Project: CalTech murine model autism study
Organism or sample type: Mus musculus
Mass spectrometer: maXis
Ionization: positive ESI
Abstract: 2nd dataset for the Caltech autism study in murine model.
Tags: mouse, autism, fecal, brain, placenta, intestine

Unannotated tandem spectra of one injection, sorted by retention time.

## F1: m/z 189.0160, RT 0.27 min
MZ  relative abundance
189.0160  100
177.0499  6
176.0311  5
175.9988  5
172.0856  4
171.1524  7
171.1110  6
166.0261  5
165.0209  9
162.0474  4
161.8310  12
161.0403  9
160.0416  10
159.0836  10
155.0797  5
147.0725  7
147.0109  5
143.1131  5
143.0390  6
143.0185  5
142.0341  31
130.9990  5
130.0858  5
129.1058  6
128.0665  7
128.0164  6
126.0603  6
124.0722  7
124.0237  6
114.0630  22
105.0038  14
101.0078  10
99.0433  8
95.0591  5
86.9913  6
84.0835  4

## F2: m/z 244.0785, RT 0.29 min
MZ  relative abundance
244.0785  100
236.1745  5
228.1360  6
228.1045  8
227.0994  11
226.1063  7
225.1331  6
221.0489  8
202.1067  7
202.0544  10
200.1048  8
186.1001  9
181.1150  6
180.1093  6
180.0441  6
179.0389  9
175.0500  6
174.9918  7
168.0638  7
167.0797  6
165.0967  8
161.0568  5
153.0626  8
150.0757  6
143.0968  6
142.0882  8
132.0983  8
123.1206  9
122.0775  6
119.0165  8
112.0482  18
110.0557  8
102.0924  21
101.0091  7
86.0583  6
84.0467  6

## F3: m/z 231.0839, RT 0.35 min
MZ  relative abundance
231.0852  100
225.0345  7
209.0127  8
208.9758  8
208.1061  7
207.0222  7
206.9651  8
191.0459  8
190.1640  7
186.0955  7
184.0138  9
183.0524  7
183.0231  7
181.0005  9
178.1287  9
176.0195  8
174.9680  9
173.0941  9
171.0391  7
169.0970  10
167.9707  8
167.0797  7
161.0565  10
161.0116  9
158.0119  7
156.9737  9
142.0853  9
132.0122  7
121.1005  7
120.0452  8
113.0361  7
112.0362  6
100.0769  7
98.9746  6
98.0571  7
91.0547  9

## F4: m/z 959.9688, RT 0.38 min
MZ  relative abundance
959.9597  100
957.9928  30
955.9803  11
779.0117  13
715.8789  15
677.9632  18
675.6392  11
663.0862  11
597.1183  10
596.1809  11
580.4959  11
557.9882  15
546.9410  10
519.7840  12
487.9433  13
476.9838  13
474.9679  12
472.5512  13
470.9224  12
453.0054  13
438.1430  13
434.9721  15
416.1576  15
398.9880  12
397.1002  12
396.1211  10
393.0703  11
379.1699  13
359.9211  13
354.3761  13
314.9815  10
309.0591  10
260.0787  10
177.0672  10
163.9989  12
113.0725  10

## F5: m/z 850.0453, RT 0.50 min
MZ  relative abundance
850.0422  36
815.1926  3
810.0101  13
809.8533  3
809.0060  12
808.9414  3
808.0009  100
807.9094  4
771.9167  3
756.6348  3
736.8470  4
732.0419  3
678.0150  4
675.9731  7
635.9501  6
616.6263  3
603.9522  4
593.9955  3
577.8572  3
563.9714  7
554.8889  3
541.9705  3
511.1475  3
473.0614  4
466.9988  4
453.9290  3
431.9402  8
359.9470  3
299.9285  5
297.9988  3
292.9140  5
249.8963  3
241.9486  4
232.0799  3
228.9144  3
212.0445  4

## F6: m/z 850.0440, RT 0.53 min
MZ  relative abundance
850.0544  24
808.9981  18
808.0004  100
807.8672  4
760.3525  3
695.8666  4
676.0548  3
675.9822  15
675.0090  5
655.9874  4
655.9402  4
602.6159  3
596.4591  3
583.9748  5
563.9739  8
557.9455  3
546.8726  3
523.9794  3
488.9453  3
449.9680  6
432.9309  3
431.9333  6
388.9167  3
372.0438  3
359.9527  3
331.9217  5
327.9935  3
326.9424  3
268.9265  4
265.0028  3
237.9470  3
235.9700  3
231.0769  3
225.0049  3
221.9519  5
175.9893  3

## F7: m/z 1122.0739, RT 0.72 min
MZ  relative abundance
1080.9742  7
1054.9735  7
1053.9349  4
1005.9803  12
1001.7350  6
946.2427  8
945.9887  12
944.9999  36
943.9957  100
943.8654  4
943.8154  8
934.9789  9
921.9967  7
885.9205  12
818.4264  9
784.8685  10
780.2808  9
721.3560  12
706.0482  10
703.6494  16
703.0659  10
702.8303  7
655.2456  11
637.8221  7
566.9662  8
329.0858  5
301.1230  7
250.8494  6
247.9354  7
219.0876  9
216.1035  7
202.0765  9
201.0736  51
132.9866  13

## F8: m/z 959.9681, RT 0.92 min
MZ  relative abundance
959.9726  100
957.9812  57
957.8945  11
950.8372  8
922.0275  17
901.3842  10
826.7183  8
803.9182  10
778.1120  11
772.4172  11
749.6245  8
740.3008  8
729.7368  9
721.4338  8
695.9274  9
693.9199  10
681.4048  14
677.9806  8
673.9396  10
581.8323  9
577.0559  9
572.1470  12
519.9608  10
489.9155  8
479.1343  11
451.9333  7
398.9100  11
394.2673  16
356.0767  15
335.9111  11
276.1022  8
260.9432  8
240.0963  12
229.9262  12
226.9592  16
201.0799  8

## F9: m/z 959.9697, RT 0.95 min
MZ  relative abundance
959.9672  100
957.9878  56
922.0007  18
847.2836  14
829.0218  6
825.9856  9
677.9597  10
638.0583  11
595.0137  7
579.9312  8
575.9246  11
574.4453  10
546.8421  8
546.6699  8
520.9171  9
508.9404  7
487.1316  12
452.0744  6
396.0276  8
357.8777  8
355.1062  8
354.1475  8
335.9130  5
323.2533  14
316.1359  11
277.0509  12
269.0338  10
231.9118  8
226.1032  10
113.0570  11

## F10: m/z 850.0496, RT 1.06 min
MZ  relative abundance
850.0581  22
810.0108  5
809.0011  22
808.9559  6
807.9948  100
807.8064  4
790.0536  4
770.4875  4
676.9704  5
675.9695  6
664.7896  4
655.9811  7
644.9018  4
623.6759  3
598.1285  3
588.8748  4
563.9658  9
522.1309  4
514.7072  4
481.9638  4
461.9889  3
451.9667  4
411.9667  4
371.8954  3
370.8001  4
359.9473  3
332.9787  3
330.9226  4
328.9629  8
319.9294  5
268.9250  4
246.9199  4
237.9724  4
228.9052  4
175.9829  7
132.9862  4

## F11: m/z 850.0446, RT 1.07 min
MZ  relative abundance
850.0466  68
811.7305  4
809.9927  10
809.0181  30
808.9463  4
808.7818  4
808.0023  100
807.8474  4
789.9886  6
785.6243  4
778.5794  4
690.0681  4
679.6563  4
675.9814  13
590.8856  4
579.9401  4
562.7167  5
543.9622  3
539.3232  4
485.8744  4
474.1237  4
440.0136  3
432.9550  4
380.8969  4
362.8934  6
347.9907  7
319.9283  6
285.9712  5
256.9639  4
254.9700  6
247.0049  4
243.9323  5
227.9297  4
222.9765  4
210.9924  4
187.9306  4

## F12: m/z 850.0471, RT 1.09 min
MZ  relative abundance
850.0466  24
822.2521  4
810.0103  5
809.0419  6
808.9958  19
808.8958  4
808.0002  100
807.9341  7
695.9942  6
693.9775  4
675.9659  17
624.8259  5
597.9830  5
591.9793  4
563.9752  4
559.2061  3
554.4758  4
549.8765  4
543.9687  9
534.0977  3
481.9667  4
467.8102  4
451.9490  8
425.9738  5
387.8816  3
339.9473  5
335.1699  4
308.9292  3
283.9964  3
278.9606  3
248.9216  5
245.9391  4
234.9636  6
233.9825  4
175.9855  4
173.9943  4

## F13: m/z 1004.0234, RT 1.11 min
MZ  relative abundance
944.9810  27
944.2413  6
944.0959  7
943.9909  100
943.9005  6
881.9961  8
845.7901  6
829.0378  7
807.0129  6
771.9989  6
706.0321  10
589.0821  13
555.9277  9
522.6705  8
492.3817  12
453.1211  13
388.9997  5
305.0920  6
84.0817  14
83.0609  22

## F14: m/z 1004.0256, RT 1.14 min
MZ  relative abundance
944.9704  8
943.9966  100
943.9151  6
929.8746  8
922.0016  16
820.9340  16
810.6805  9
792.1682  5
762.6732  6
719.7971  13
697.8909  14
677.9731  7
663.9569  12
628.8087  10
613.7899  6
574.5941  15
567.3707  14
464.9661  10
433.9126  9
425.9106  9
392.0260  22
374.9274  11
204.0910  19

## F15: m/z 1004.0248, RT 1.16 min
MZ  relative abundance
965.0345  9
959.9331  6
944.9962  14
943.9984  100
943.9258  16
852.2733  9
837.5397  10
823.5084  11
810.0671  10
809.9844  6
794.8852  8
768.8260  9
712.7819  6
702.9194  10
691.1548  5
689.9683  9
669.9691  9
665.8958  9
84.0812  14

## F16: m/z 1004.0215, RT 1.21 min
MZ  relative abundance
945.0037  28
944.9512  7
943.9891  100
934.5038  7
926.1085  7
924.0157  9
923.0231  12
921.9910  10
902.0109  13
894.5244  8
835.2277  9
786.0173  8
777.2567  7
770.0421  8
740.8273  7
736.1099  7
713.8654  7
677.9794  9
661.7729  7
661.5758  8
659.6475  8
659.2654  8
658.1992  7
579.7247  7
554.0118  7
547.9886  10
540.5137  13
535.8460  8
456.7961  8
357.2825  8
287.0655  11
267.0826  13
252.0211  7
246.9207  7
113.0758  10
82.9480  8

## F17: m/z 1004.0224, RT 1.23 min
MZ  relative abundance
945.0059  18
944.0042  100
933.1819  14
931.6967  6
922.0112  13
885.9603  10
866.9717  9
849.7925  11
849.6952  13
828.6033  7
789.9492  8
763.6401  9
688.7560  11
677.9735  7
654.0260  7
597.0709  9
584.1386  14
577.9081  7
545.9346  16
532.9406  13
461.3284  11
350.8538  9
120.9859  9

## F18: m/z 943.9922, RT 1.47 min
MZ  relative abundance
943.9904  100
908.0755  9
902.0123  5
867.8405  7
853.9995  6
839.1031  3
832.0414  7
805.2745  5
789.9901  4
785.8016  7
780.9360  7
779.9872  7
761.3033  9
718.9498  5
715.9602  9
695.7319  6
675.9745  10
673.0361  5
636.1168  6
634.9404  5
625.9673  5
608.8228  4
601.0389  7
598.9694  7
581.3185  6
577.9290  4
539.1685  5
535.1233  7
503.8292  5
429.1815  8
384.1815  12
311.0360  9
294.8254  7
266.9268  5
159.0877  6
119.0836  9

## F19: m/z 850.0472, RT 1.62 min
MZ  relative abundance
850.0386  30
847.1824  6
809.0005  18
807.9990  100
805.0115  5
757.2354  7
709.5805  7
677.9457  5
675.9735  7
655.9672  8
650.8243  5
635.9630  5
584.1620  7
563.9733  7
559.1080  5
550.5576  7
543.9576  7
526.1671  5
513.1787  5
495.9605  5
472.9447  11
471.9639  8
459.1693  5
451.9494  7
399.0240  5
398.0448  5
397.8427  5
396.9029  5
361.1381  5
327.9765  5
307.0103  6
299.9272  5
272.0648  5
257.9523  5
254.9723  6
208.9946  5

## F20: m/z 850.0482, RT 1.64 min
MZ  relative abundance
850.0530  46
847.2938  11
810.0056  13
808.9990  26
808.0040  100
803.3276  5
796.5272  6
788.4969  5
784.6165  7
676.2050  7
675.9305  6
672.7314  9
648.2999  7
629.5663  7
584.1981  7
573.8915  7
563.9608  9
561.9777  5
543.9674  5
495.9530  6
466.9143  5
452.9395  6
451.9316  4
432.9570  5
398.8458  8
315.9409  5
309.9715  6
289.0836  5
261.0963  5
247.1861  5
238.9374  5
236.9673  5
229.0715  5
227.0183  6
208.0602  6
138.0520  6

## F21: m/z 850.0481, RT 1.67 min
MZ  relative abundance
850.0459  34
847.3093  5
808.9937  30
807.9956  100
807.8176  5
774.2803  5
774.1425  6
675.9899  10
655.9592  5
641.0407  5
635.9725  6
621.0167  6
607.9603  6
587.0891  4
566.9459  4
562.2685  4
523.9514  7
495.8849  4
478.0511  5
471.9651  4
444.9913  5
441.1088  5
431.9371  4
409.0839  4
373.0187  5
370.1069  5
368.9812  5
366.9868  5
355.0940  5
307.0902  6
299.9207  8
245.9286  5
213.0531  4
212.9175  4
175.1181  5
166.0759  4

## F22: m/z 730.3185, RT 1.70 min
MZ  relative abundance
730.3187  100
699.2825  3
690.3124  4
682.5527  2
657.7993  2
594.1782  2
554.2180  2
549.2479  4
548.7365  6
548.2851  3
475.6889  2
428.0881  2
423.1729  2
409.1702  2
407.1690  14
364.1576  2
219.1083  2
218.1057  7
217.1162  4
199.1065  21
186.0781  8
181.0952  20
179.0353  2
168.0623  4
163.0581  3
140.0712  2
140.0106  2
139.0915  2
138.0553  7
134.0637  2
129.0556  3
128.0615  2
122.0610  6
122.0294  2
120.1022  21
85.0281  2

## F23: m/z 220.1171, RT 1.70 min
MZ  relative abundance
217.0287  40
216.1111  34
203.0047  48
202.1127  84
201.0991  66
196.1180  38
195.9589  34
194.9882  36
191.0193  60
184.1154  52
179.0802  56
179.0592  66
177.0027  40
174.9699  60
166.0815  50
161.0283  30
159.9748  52
138.1255  40
132.9565  48
130.0714  40
124.0757  66
98.0239  92
95.0081  60
90.0550  100
85.0606  36

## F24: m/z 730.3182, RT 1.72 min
MZ  relative abundance
730.3248  100
715.3147  6
690.3125  10
650.1666  10
625.1273  7
622.9406  7
577.2126  7
553.2060  6
526.2617  7
504.5179  8
503.1119  12
452.0763  6
426.1742  6
418.1230  6
415.0736  6
407.1669  19
398.1880  6
365.1507  6
331.1348  8
327.1525  7
317.1688  8
315.1165  7
292.0289  6
236.0747  6
218.1223  15
217.1187  20
199.1073  53
197.0364  9
187.0890  6
168.0641  12
155.0356  11
144.0677  6
138.0530  29
129.0525  14
120.1021  34
102.0935  7

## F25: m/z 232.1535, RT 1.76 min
MZ  relative abundance
232.1560  100
212.9956  7
210.9633  5
205.1393  9
192.0382  7
189.1206  5
186.9751  8
184.0830  7
181.0034  5
177.0585  11
174.0826  8
173.0762  17
166.0601  8
147.1152  8
144.1068  7
140.0056  6
139.0372  7
132.1033  14
129.0552  6
99.0543  8
98.0530  10
85.0264  32

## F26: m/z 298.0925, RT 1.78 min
MZ  relative abundance
298.0937  100
296.1723  15
296.1579  13
296.1245  18
282.1375  17
280.0784  14
279.2303  14
270.9931  11
249.9765  12
234.0188  15
232.0588  25
228.1441  14
224.0867  13
220.1087  12
215.0567  15
209.1543  18
208.0652  13
207.1608  14
205.0493  14
198.0694  15
195.0670  12
194.0455  15
193.0880  13
192.0270  51
191.0274  12
169.0471  14
168.0324  11
162.0600  19
160.0541  14
154.0597  17
149.0986  11
138.9492  20
136.0564  11
123.0890  15
115.0540  13
96.0421  11

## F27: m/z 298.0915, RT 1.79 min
MZ  relative abundance
298.0927  100
296.1170  18
296.0889  11
283.1020  10
281.0996  12
280.0807  10
279.1379  13
275.2643  13
264.0863  13
262.0665  25
258.1066  15
254.9843  12
248.0506  15
239.2425  12
237.1331  10
225.0415  12
217.0917  11
216.0706  15
215.0856  11
214.0469  17
207.0782  13
205.0931  12
194.1085  16
194.0831  13
193.1401  15
193.1052  12
192.0311  30
191.0344  22
179.9194  13
178.9405  15
177.0864  14
162.0560  11
159.9965  12
159.0913  14
136.0554  11
120.0650  10

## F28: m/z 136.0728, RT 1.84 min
MZ  relative abundance
136.0718  100
134.0131  3
120.0421  4
119.0359  6
91.0547  10

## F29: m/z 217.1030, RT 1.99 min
MZ  relative abundance
217.1037  100
204.0145  7
193.0313  7
192.9799  13
189.0513  6
183.9862  12
180.1033  13
176.9272  8
173.9843  13
164.1420  8
160.0736  7
154.1238  6
150.9647  4
144.0798  7
142.9494  6
132.9595  12
132.9461  6
129.0997  15
121.0616  10
111.1115  7
102.0530  9

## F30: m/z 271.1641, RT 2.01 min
MZ  relative abundance
271.1674  100
256.0880  5
253.2126  4
249.0940  4
242.1188  4
240.0675  7
239.9867  5
238.0408  5
235.1487  5
230.0490  8
228.9689  5
228.1051  5
225.0676  10
219.1005  7
216.0966  6
212.0593  8
203.9163  5
191.0693  7
189.9715  5
181.0539  4
179.0024  5
178.0952  6
170.9519  5
169.1375  6
165.0792  5
161.0704  4
155.0764  7
154.0830  8
140.0840  4
136.0707  6
131.0855  7
114.0635  9
107.0440  5
105.0559  6
101.0564  7
98.0581  4
